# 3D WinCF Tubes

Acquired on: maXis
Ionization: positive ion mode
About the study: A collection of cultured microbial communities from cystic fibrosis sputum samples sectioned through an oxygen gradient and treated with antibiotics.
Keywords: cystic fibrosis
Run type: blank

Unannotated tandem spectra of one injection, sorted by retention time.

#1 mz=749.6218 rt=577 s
strong (>30%): 184.0735 605.5481
medium (5-30%): 185.0774 604.5360 606.5519 607.5581
weak (<5%): 95.0829 124.1219 186.0753 265.2491 348.2390 746.6163 747.5970

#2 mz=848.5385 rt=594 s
strong (>30%): 184.0742
medium (5-30%): 49.0532 85.0975 99.0829 124.9982 146.9817 151.8535 161.0599 184.0173 185.0791 186.2271 192.0004 274.0955 275.9680 332.1626 352.2830 371.1047 410.3641 529.2352 577.4909 597.4777 598.5600 599.4893 661.6037 662.6275 663.4584 667.4906 706.6283 721.4755 726.5716 762.5078 780.5524 781.5755 782.5627 792.5776 794.6919

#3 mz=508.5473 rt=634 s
strong (>30%): 508.5503
medium (5-30%): 109.1015 183.0540 198.0109 256.2686 256.2927 257.2612 257.3057 284.2943 358.0423 395.4497 506.5269
weak (<5%): 150.1101 195.1150 198.2207 201.0744 228.2338 242.2852 255.2803 282.3221 284.3234 297.2787 298.3106 312.3257 330.8211 338.3843 348.9047 368.3904 397.8211 422.4398 452.4695 458.8694 483.3835 483.8600 491.4940 498.0601

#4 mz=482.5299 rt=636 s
strong (>30%): 480.5186 482.5285
medium (5-30%): 88.0767 131.0370 204.7637 212.1278 214.1884 217.9549 226.1868 226.2621 228.2319 237.2673 241.2708 254.2793 255.2839 256.2673 258.2751 259.3037 268.3213 281.0574 282.3128 286.3072 295.1466 297.3226 302.1441 324.3575 333.0332 339.3826 344.1452 348.8148 370.3382 430.8807 435.2326 437.4915 464.5134 465.5206

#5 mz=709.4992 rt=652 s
strong (>30%): 641.5152 642.5139
medium (5-30%): 86.0604 95.0875 129.1438 184.0704 186.0808 189.1111 204.1098 222.0887 225.2250 230.1412 325.2218 326.2300 382.3130 406.8030 410.3389 415.9916 450.3701 451.2438 487.3324 550.5043 566.5568 567.3377 608.4054 609.5876 641.1868 641.6349 643.5266 644.3972 646.6801 666.6427 669.4789 706.4370 706.6339 707.4571

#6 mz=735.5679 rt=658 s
strong (>30%): 184.0719
medium (5-30%): 59.0677 86.0952 164.0071 164.0325 173.1245 182.1316 185.0760 215.1985 216.9341 233.0235 239.2395 263.2358 269.1351 288.1188 303.0111 315.2008 382.9458 424.4173 471.3333 498.3459 509.9908 530.4836 575.4980 598.5154 606.5127 665.5682 668.5979 669.5552 670.6092 698.2380 701.4301 733.0942 733.5116 733.5850 733.6348

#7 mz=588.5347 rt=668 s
strong (>30%): 588.5369
medium (5-30%): 90.9741 105.0649 158.9622 162.0447 166.1111 176.0607 182.8913 218.1269 218.9203 230.1160 254.0603 262.2654 283.2698 284.2912 292.2834 299.2849 309.2745 310.3137 325.2060 328.1845 405.9555 459.3260 471.4402 489.3860 492.5574 551.7944 564.5875 569.2021 571.2860 573.5880 578.1101 585.2921 585.6113 586.5526 586.6078

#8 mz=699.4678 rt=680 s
strong (>30%): 184.0721
medium (5-30%): 80.9472 97.0982 155.0099 199.1135 204.1320 216.0011 242.2220 271.9699 311.2921 327.3503 334.2158 342.2366 350.2966 359.2187 395.2223 403.2254 406.0445 416.9926 452.1932 494.5861 576.5016 599.5078 604.5316 613.5630 641.5022 642.5012 643.5101 643.6136 659.5208 695.5197 695.5879 695.6608 696.5686 696.6145 697.5763

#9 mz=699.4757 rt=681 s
strong (>30%): 184.0733
medium (5-30%): 82.9429 86.0934 101.0974 133.0606 155.1784 161.0850 178.9081 184.1041 201.1214 227.9896 252.2677 254.0959 265.2491 271.1217 287.2558 320.3072 328.2719 367.3611 370.3581 420.3363 424.8231 430.0796 495.2182 495.5810 514.3189 578.5085 584.9235 585.5005 599.4949 612.6136 641.5129 643.5107 648.1609 660.5550 695.6380

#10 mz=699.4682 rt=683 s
strong (>30%): 184.0725
medium (5-30%): 80.9436 86.0967 107.9639 125.0017 140.0685 149.8342 162.0729 163.0055 184.2167 194.0909 226.9431 231.1912 233.0720 243.2192 268.8188 287.1849 290.2518 291.9102 331.9773 343.1897 411.0226 456.4174 486.9801 494.5854 542.5423 548.3688 559.5225 563.4556 605.5496 641.5052 642.5096 657.5160 695.6024 695.6322 696.6552

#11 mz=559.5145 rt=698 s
strong (>30%): 559.5169
medium (5-30%): 74.9977 102.0671 117.9851 158.9676 162.0502 196.8619 218.1627 231.9596 242.2499 248.9852 254.0450 255.9337 295.8976 296.1746 303.8630 308.2971 323.8996 330.8664 339.1912 349.9211 353.3729 378.8684 383.1365 396.3891 399.1047 409.6898 410.7407 435.0281 439.4008 460.5079 482.8437 556.5829 556.6252 557.5524 557.5944

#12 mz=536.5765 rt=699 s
strong (>30%): 282.2786 536.5752
medium (5-30%): 102.0727 149.1288 181.9029 184.9721 187.1359 193.1220 226.9535 227.0290 236.9870 239.2324 254.2848 257.9975 264.3000 265.2899 279.2221 281.2895 283.2947 284.8506 299.3046 305.2076 349.1911 352.3631 363.8132 377.1777 426.7982 453.7821 463.8991 469.3181 471.7975 492.5494 495.2865 508.1140 533.3721 534.5439

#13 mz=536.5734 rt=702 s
strong (>30%): 282.2764 536.5767
medium (5-30%): 107.9740 118.9064 121.0184 125.0178 133.8433 142.1201 147.0184 167.0424 171.0302 174.0592 174.1090 233.0185 235.0330 240.2023 254.2821 256.2608 256.9231 283.2823 284.2953 284.3347 292.8273 296.3313 336.3590 353.1591 363.1583 368.1606 368.8780 400.9286 408.4666 477.2285 492.5264 492.5557 522.5277 534.5610

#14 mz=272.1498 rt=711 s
strong (>30%): 148.0862 172.0867 230.1367
medium (5-30%): 106.0617 107.0590 108.0543 120.0800 122.0748 123.0542 124.0928 140.0801 149.0710 149.0889 160.0369 172.1084 176.0846 176.1057 188.1043 189.1104 190.1061 191.1195 192.1184 200.1216 203.1531 210.0878 211.1032 213.1415 215.1020 217.1459 231.1360 231.1607 241.2142 244.1561 254.2412 272.1519

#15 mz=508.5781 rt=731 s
strong (>30%): 508.5744
medium (5-30%): 85.0981 86.0968 90.9734 101.0651 102.0869 122.0197 135.0094 176.1002 184.8940 207.1188 239.2389 245.0946 254.2839 255.2783 263.8224 267.1585 282.3230 283.2648 283.3198 283.8186 285.2907 285.3135 287.1841 318.1360 324.9119 327.3458 369.2597 380.4398 385.1731 409.2744 422.8082 464.5337 492.5490 506.3429 506.5479

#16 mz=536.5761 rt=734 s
strong (>30%): 536.5801
medium (5-30%): 104.0063 106.9626 162.0453 172.0775 176.0700 198.9987 210.8006 231.1310 242.2841 254.2838 256.2553 258.8361 264.2658 281.0036 281.2914 282.2791 283.2859 284.2975 284.3444 285.2947 299.3100 340.3531 361.7138 363.3641 372.1585 372.7186 403.2419 437.1955 475.7548 480.3358 492.3428 492.5527 509.8344 530.1272 534.5660

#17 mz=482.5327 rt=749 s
strong (>30%): 464.5196 480.5534 482.5330
medium (5-30%): 48.0506 80.9460 107.9689 128.0691 144.0142 147.0092 164.0058 184.8851 199.0309 213.0040 218.9136 226.0144 226.2558 228.2343 230.0217 240.2704 254.2846 255.0364 255.2936 256.2711 256.2983 258.2985 266.1258 286.3139 296.3410 312.8888 327.3600 334.9638 361.1908 416.3831 419.1337 479.5056 480.4608

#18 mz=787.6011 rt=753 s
strong (>30%): 184.0745
medium (5-30%): 101.0577 109.0991 146.9802 164.0091 171.0961 185.0811 186.0890 211.0954 245.1054 255.1845 330.3107 359.1934 504.2331 601.5703 605.5406 649.5157 749.4953 783.7024 784.5656 785.6005 787.5996
weak (<5%): 124.0866 153.0909 216.9311 254.0679 286.0449 300.8015 301.2050 318.9929 443.2356 509.2593 561.4961 725.5056 725.5484 785.5020

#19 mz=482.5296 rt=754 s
strong (>30%): 254.2863 480.5494 482.5275
medium (5-30%): 87.9794 99.1204 104.0062 123.1183 135.0445 176.0664 182.8863 198.1022 202.8560 210.0535 226.2529 229.2789 240.2695 244.0135 256.2614 256.2926 258.1455 258.2797 269.1123 283.3139 285.8726 325.3465 338.3906 366.4090 380.4254 384.4255 413.2625 427.1040 441.7039 445.4048 464.5187 468.2398 480.1630

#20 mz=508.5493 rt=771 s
strong (>30%): 508.5492
medium (5-30%): 256.2670 284.2972
weak (<5%): 54.0272 88.0772 97.0971 100.0735 102.0881 116.1083 117.1046 140.1027 177.7999 184.0160 185.8949 207.8256 216.0995 216.9214 243.7828 250.9454 266.3045 268.1145 268.2957 270.3245 280.2665 285.2971 286.3149 305.1075 318.8066 324.3140 326.3358 340.3557 342.3647 385.7747 409.9953 450.9047 506.7996

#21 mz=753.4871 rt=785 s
strong (>30%): 617.5099
medium (5-30%): 98.9817 125.0001 134.9911 146.9813 158.9649 165.1672 184.0742 196.1371 221.1674 242.1010 244.1902 244.2834 245.1323 257.1082 298.9757 309.3272 450.7861 469.3669 483.4241 508.4337 607.0212 616.5795 618.5107 618.6544 619.5001 654.5418 655.5593 688.9447 694.4970 694.5337 706.8624 711.5103 712.0724 750.4992 751.5234

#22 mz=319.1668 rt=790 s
strong (>30%): 213.1112 319.1671
medium (5-30%): 92.0454 107.0620 132.0467 146.0841 150.0656 154.0611 158.0942 160.1001 164.0174 169.0788 176.0797 180.0559 180.1360 184.8876 186.1022 192.0802 198.1107 211.0979 211.1239 212.0998 214.1166 215.1141 216.1211 220.1462 225.1139 236.1063 237.1122 237.1627 238.1081 259.1591 261.1175 278.1363 280.1477 288.1258

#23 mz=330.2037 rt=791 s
strong (>30%): 124.0871 148.0855 165.1134 230.1399
medium (5-30%): 84.0418 85.9994 91.0537 92.0588 107.0613 110.0708 125.0695 131.0619 133.0722 133.1043 149.0722 150.0608 158.8601 166.1023 169.0996 173.0721 206.1339 207.1243 209.8234 212.1477 214.1241 223.0938 230.0987 231.1411 232.1446 237.1169 243.1328 270.0854 271.1494 271.2071 296.1989 313.2456

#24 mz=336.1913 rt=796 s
strong (>30%): 107.0589 124.0878 172.0882 254.1383 296.1484 297.1521 336.1946
medium (5-30%): 90.9749 108.0488 146.0866 147.0903 148.0828 150.0852 155.0540 157.0613 173.1039 186.1024 188.1118 190.1183 200.1193 200.8624 202.8761 213.1118 216.0892 217.1014 218.8653 230.1424 237.8706 252.1213 255.1478 256.1441 268.1093 279.1314 295.1428 296.2074 319.1687
